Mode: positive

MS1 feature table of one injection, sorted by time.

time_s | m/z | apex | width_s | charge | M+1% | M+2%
244 | 664.087 | 4.3e1 | 3 | - | - | -
244 | 659.111 | 2.5e1 | 3 | - | - | -
244 | 445.116 | 2.2e1 | 4 | - | - | -
244 | 310.038 | 2.0e1 | 4 | - | - | -
244 | 110.022 | 1.1e1 | 7 | - | - | -
245 | 434.020 | 3.9e1 | 4 | - | - | -
245 | 478.566 | 2.3e1 | 3 | - | - | -
245 | 145.939 | 1.2e1 | 4 | - | - | -
245 | 1294.211 | 3.0e1 | 2 | 1 | 103 | -
245 | 435.026 | 2.1e1 | 3 | - | - | -
246 | 1068.126 | 3.6e1 | 3 | - | - | -
246 | 422.079 | 1.3e1 | 3 | - | - | -
246 | 128.959 | 3.2e1 | 6 | - | - | -
247 | 581.162 | 2.4e1 | 4 | - | - | -
247 | 592.260 | 1.4e1 | 7 | - | - | -
247 | 102.020 | 1.0e1 | 9 | - | - | -
247 | 610.266 | 3.7e1 | 8 | - | - | -
247 | 158.008 | 2.2e1 | 5 | - | - | -
247 | 110.020 | 1.2e1 | 3 | - | - | -
248 | 128.955 | 4.6e1 | 22 | - | - | -
249 | 773.205 | 3.8e1 | 3 | - | - | -
249 | 691.317 | 1.3e1 | 3 | 3 | 100 | -
249 | 141.965 | 3.2e1 | 8 | - | - | -
249 | 603.131 | 1.3e1 | 4 | - | - | -
250 | 591.615 | 2.1e1 | 3 | - | - | -
250 | 587.145 | 4.6e1 | 4 | - | - | -
250 | 1182.243 | 3.7e1 | 3 | - | - | -
250 | 111.986 | 1.4e1 | 5 | - | - | -
251 | 141.962 | 2.8e1 | 4 | - | - | -
252 | 181.052 | 4.0e1 | 4 | - | - | -
252 | 130.016 | 1.0e1 | 5 | - | - | -
252 | 159.106 | 2.8e1 | 3 | - | - | -
253 | 169.978 | 1.0e1 | 4 | - | - | -
253 | 577.170 | 1.6e1 | 3 | - | - | -
253 | 112.964 | 1.1e1 | 7 | - | - | -
254 | 158.008 | 2.6e1 | 16 | - | - | -
255 | 111.987 | 1.6e1 | 6 | - | - | -
255 | 169.985 | 1.4e1 | 5 | - | - | -
256 | 130.969 | 3.8e1 | 6 | - | - | -
256 | 130.012 | 1.5e1 | 3 | - | - | -
256 | 102.016 | 1.0e1 | 6 | - | - | -
257 | 449.112 | 2.4e1 | 4 | - | - | -
257 | 619.129 | 2.4e1 | 3 | - | - | -
257 | 633.124 | 2.2e1 | 3 | - | - | -
258 | 1244.258 | 2.0e1 | 3 | - | - | -
258 | 325.052 | 1.6e1 | 4 | - | - | -
259 | 577.172 | 1.6e1 | 3 | - | - | -
259 | 110.019 | 1.4e1 | 8 | - | - | -
260 | 611.177 | 2.3e1 | 5 | - | - | -
260 | 117.935 | 1.0e1 | 3 | - | - | -
261 | 339.078 | 2.1e1 | 6 | - | - | -
261 | 114.975 | 1.3e1 | 9 | - | - | -
262 | 741.215 | 1.6e1 | 4 | - | - | -
263 | 115.970 | 1.4e1 | 5 | - | - | -
263 | 128.958 | 3.8e1 | 3 | - | - | -
263 | 536.230 | 3.7e1 | 4 | - | - | -
263 | 105.037 | 3.6e1 | 3 | - | - | -
263 | 811.124 | 3.6e1 | 4 | - | - | -
263 | 518.223 | 3.3e1 | 3 | - | - | -
263 | 147.050 | 1.7e1 | 3 | - | - | -
263 | 780.186 | 1.1e1 | 3 | - | - | -
265 | 840.136 | 3.5e1 | 3 | - | - | -
265 | 802.198 | 1.8e1 | 4 | - | - | -
265 | 681.123 | 4.4e1 | 2 | - | - | -
265 | 647.168 | 4.1e1 | 3 | - | - | -
265 | 559.062 | 2.2e1 | 3 | - | - | -
266 | 219.107 | 4.5e1 | 3 | - | - | -
266 | 819.222 | 4.3e1 | 4 | - | - | -
266 | 841.131 | 3.6e1 | 4 | - | - | -
266 | 801.209 | 2.5e1 | 3 | - | - | -
266 | 110.022 | 1.5e1 | 4 | - | - | -
266 | 111.022 | 2.9e1 | 12 | - | - | -
267 | 139.026 | 9.1e0 | 5 | - | - | -
267 | 112.958 | 1.0e1 | 3 | - | - | -
268 | 804.115 | 1.2e1 | 4 | - | - | -
268 | 110.018 | 1.1e1 | 4 | - | - | -
268 | 611.174 | 2.3e1 | 6 | - | - | -
269 | 141.964 | 3.4e1 | 22 | - | - | -
269 | 579.188 | 3.3e1 | 5 | - | - | -
269 | 804.432 | 1.4e1 | 5 | - | - | -
269 | 111.985 | 1.4e1 | 5 | - | - | -
270 | 771.225 | 3.0e1 | 4 | - | - | -
270 | 484.241 | 1.0e1 | 5 | - | - | -
270 | 594.150 | 9.7e0 | 6 | - | - | -
271 | 143.966 | 9.1e0 | 7 | - | - | -
271 | 653.140 | 3.8e1 | 3 | - | - | -
271 | 802.228 | 1.7e1 | 3 | - | - | -
271 | 112.965 | 1.2e1 | 3 | - | - | -
271 | 145.932 | 1.2e1 | 4 | - | - | -
272 | 565.167 | 3.1e1 | 4 | - | - | -
272 | 110.020 | 1.3e1 | 4 | - | - | -
272 | 172.002 | 1.0e1 | 3 | - | - | -
272 | 715.152 | 3.2e1 | 3 | - | - | -
272 | 100.509 | 1.4e1 | 4 | - | - | -
272 | 114.974 | 1.2e1 | 5 | - | - | -
273 | 186.962 | 3.6e1 | 13 | - | - | -
274 | 577.159 | 1.9e1 | 6 | - | - | -
274 | 756.322 | 1.5e1 | 6 | - | - | -
274 | 117.935 | 9.1e0 | 6 | - | - | -
275 | 158.007 | 3.0e1 | 10 | - | - | -
276 | 110.020 | 1.3e1 | 3 | - | - | -
276 | 169.982 | 1.1e1 | 4 | - | - | -
277 | 788.240 | 1.8e1 | 4 | - | - | -
277 | 171.994 | 1.1e1 | 4 | - | - | -
277 | 186.959 | 4.0e1 | 4 | - | - | -
277 | 596.178 | 2.5e1 | 2 | - | - | -
277 | 102.015 | 1.7e1 | 11 | - | - | -
277 | 342.223 | 1.6e1 | 6 | - | - | -
278 | 111.989 | 1.9e1 | 11 | - | - | -
278 | 378.110 | 1.8e1 | 2 | - | - | -
278 | 348.182 | 1.2e1 | 4 | - | - | -
279 | 233.084 | 3.1e1 | 3 | - | - | -
279 | 137.063 | 2.8e1 | 4 | - | - | -
279 | 193.092 | 1.8e1 | 3 | - | - | -
280 | 342.149 | 2.3e1 | 4 | - | - | -
281 | 141.963 | 3.4e1 | 11 | - | - | -
281 | 159.968 | 1.1e1 | 5 | - | - | -
282 | 112.019 | 1.7e1 | 5 | - | - | -
283 | 169.987 | 1.2e1 | 5 | - | - | -
283 | 158.009 | 2.2e1 | 8 | - | - | -
283 | 102.020 | 1.3e1 | 6 | - | - | -
284 | 172.001 | 1.1e1 | 8 | - | - | -
284 | 100.510 | 9.6e0 | 16 | - | - | -
285 | 831.252 | 1.8e1 | 4 | - | - | -
285 | 114.973 | 9.8e0 | 3 | - | - | -
285 | 145.938 | 1.1e1 | 5 | - | - | -
285 | 156.971 | 1.0e1 | 3 | - | - | -
286 | 169.983 | 1.3e1 | 4 | - | - | -
287 | 186.964 | 3.9e1 | 14 | - | - | -
287 | 322.074 | 2.0e1 | 3 | - | - | -
287 | 595.176 | 3.9e1 | 12 | - | - | -
287 | 154.989 | 1.0e1 | 5 | - | - | -
288 | 158.007 | 2.5e1 | 5 | - | - | -
288 | 115.967 | 1.4e1 | 2 | - | - | -
288 | 577.164 | 3.9e1 | 4 | - | - | -
289 | 112.016 | 1.7e1 | 7 | - | - | -
289 | 159.969 | 1.2e1 | 5 | - | - | -
289 | 141.965 | 2.2e1 | 4 | - | - | -
289 | 110.022 | 1.4e1 | 12 | - | - | -
289 | 156.976 | 1.1e1 | 6 | - | - | -
290 | 111.984 | 2.4e1 | 4 | - | - | -
290 | 207.072 | 2.1e1 | 4 | - | - | -
290 | 130.973 | 4.8e1 | 10 | - | - | -
290 | 758.028 | 1.4e1 | 4 | - | - | -
290 | 171.996 | 1.4e1 | 3 | - | - | -
291 | 854.153 | 5.0e1 | 4 | - | - | -
291 | 141.961 | 3.5e1 | 3 | - | - | -
291 | 679.102 | 2.6e1 | 4 | - | - | -
291 | 795.139 | 3.7e1 | 3 | - | - | -
291 | 147.049 | 3.6e1 | 4 | - | - | -
291 | 428.078 | 3.3e1 | 4 | - | - | -
291 | 856.150 | 2.9e1 | 2 | - | - | -
291 | 815.204 | 2.7e1 | 3 | - | - | -
292 | 812.683 | 2.4e1 | 3 | 2 | 100 | -
292 | 1263.348 | 1.9e1 | 3 | - | - | -
292 | 763.193 | 1.7e1 | 4 | 1 | 53 | -
292 | 115.970 | 1.2e1 | 4 | - | - | -
292 | 114.973 | 1.1e1 | 4 | - | - | -
292 | 793.204 | 3.6e1 | 5 | - | - | -
292 | 1594.346 | 2.7e1 | 2 | - | - | -
292 | 797.672 | 2.6e1 | 4 | - | - | -
292 | 772.648 | 2.4e1 | 3 | - | - | -
292 | 1565.357 | 1.7e1 | 3 | - | - | -
292 | 1596.387 | 1.6e1 | 3 | - | - | -
292 | 172.000 | 1.2e1 | 4 | - | - | -
293 | 829.153 | 1.9e1 | 3 | - | - | -
293 | 648.085 | 3.0e1 | 3 | 1 | 67 | -
293 | 158.007 | 1.7e1 | 3 | - | - | -
295 | 110.023 | 1.5e1 | 12 | - | - | -
296 | 110.019 | 1.5e1 | 21 | - | - | -
296 | 143.964 | 1.3e1 | 4 | - | - | -
296 | 301.083 | 3.3e1 | 4 | - | - | -
296 | 595.174 | 3.2e1 | 2 | - | - | -
296 | 158.010 | 2.5e1 | 4 | - | - | -
297 | 207.070 | 2.6e1 | 4 | - | - | -
298 | 624.297 | 1.3e1 | 6 | - | - | -
298 | 581.157 | 1.5e1 | 4 | - | - | -
299 | 331.170 | 1.7e1 | 4 | - | - | -
299 | 355.121 | 1.6e1 | 5 | - | - | -
299 | 154.988 | 1.3e1 | 4 | - | - | -
299 | 594.274 | 3.0e1 | 3 | - | - | -
300 | 671.194 | 4.3e1 | 5 | - | - | -
300 | 111.987 | 1.8e1 | 7 | - | - | -
300 | 700.205 | 1.5e1 | 4 | - | - | -
301 | 741.199 | 1.6e1 | 3 | - | - | -
301 | 189.097 | 1.2e1 | 3 | - | - | -
301 | 145.933 | 1.2e1 | 7 | - | - | -
302 | 569.320 | 3.0e1 | 3 | - | - | -
302 | 112.959 | 1.3e1 | 6 | - | - | -
302 | 638.191 | 1.8e1 | 3 | - | - | -
302 | 171.995 | 1.6e1 | 6 | - | - | -
303 | 493.139 | 2.4e1 | 4 | - | - | -
303 | 115.966 | 1.5e1 | 7 | - | - | -
303 | 169.984 | 1.5e1 | 3 | - | - | -
303 | 102.017 | 1.4e1 | 8 | - | - | -
304 | 595.169 | 3.1e1 | 6 | - | - | -
304 | 158.006 | 2.9e1 | 7 | - | - | -
304 | 331.092 | 1.9e1 | 4 | - | - | -
304 | 111.985 | 2.3e1 | 12 | - | - | -
305 | 771.233 | 1.7e1 | 2 | - | - | -
